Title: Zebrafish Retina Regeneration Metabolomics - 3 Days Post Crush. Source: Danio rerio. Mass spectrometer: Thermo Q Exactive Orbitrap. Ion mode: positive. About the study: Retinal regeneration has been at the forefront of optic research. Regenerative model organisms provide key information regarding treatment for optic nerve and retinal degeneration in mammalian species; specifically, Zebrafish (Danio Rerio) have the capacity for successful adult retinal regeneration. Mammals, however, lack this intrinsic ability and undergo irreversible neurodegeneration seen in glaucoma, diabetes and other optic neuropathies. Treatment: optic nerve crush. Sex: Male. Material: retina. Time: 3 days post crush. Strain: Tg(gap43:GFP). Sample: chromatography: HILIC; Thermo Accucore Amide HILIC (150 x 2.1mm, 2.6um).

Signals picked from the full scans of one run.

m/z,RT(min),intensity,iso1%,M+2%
295.129,3.66,3.5e5,-,-
202.180,3.66,2.8e5,-,-
253.118,3.66,2.3e5,-,-
122.094,3.66,2.2e5,-,-
175.087,3.66,2.1e5,-,-
221.092,3.66,2.1e5,-,-
322.077,3.66,1.7e5,-,-
320.045,3.66,1.6e5,-,-
223.108,3.66,1.4e5,-,-
346.222,3.66,1.4e5,-,-
196.144,3.66,1.3e5,-,-
149.023,3.67,1.4e6,-,-
360.171,3.67,1.2e6,-,-
187.108,3.67,1.1e6,-,-
233.149,3.67,8.7e5,11,-
137.095,3.67,6.2e5,-,-
315.085,3.67,4.4e5,35,-
247.042,3.67,3.7e5,-,-
138.037,3.67,1.8e5,-,-
355.172,3.67,1.7e5,-,-
344.059,3.67,1.6e5,-,-
217.068,3.69,2.2e6,7,-
211.119,3.69,9.7e5,9,-
180.102,3.69,9.1e5,9,-
252.116,3.69,5.4e5,-,-
309.134,3.69,1.4e5,-,-
268.104,3.71,1.6e6,-,-
526.292,3.71,1.5e6,26,-
880.512,3.71,1.4e6,55,16
127.073,3.71,1.4e6,-,-
313.154,3.71,1.2e6,18,-
902.494,3.71,4.6e5,49,-
310.130,3.71,3.3e5,-,-
152.057,3.71,2.9e5,-,-
219.134,3.71,2.8e5,-,-
198.112,3.71,2.5e5,-,-
274.176,3.71,2.3e5,-,-
163.086,3.71,1.9e5,-,-
212.113,3.71,1.5e5,-,-
274.201,3.71,1.4e5,-,-
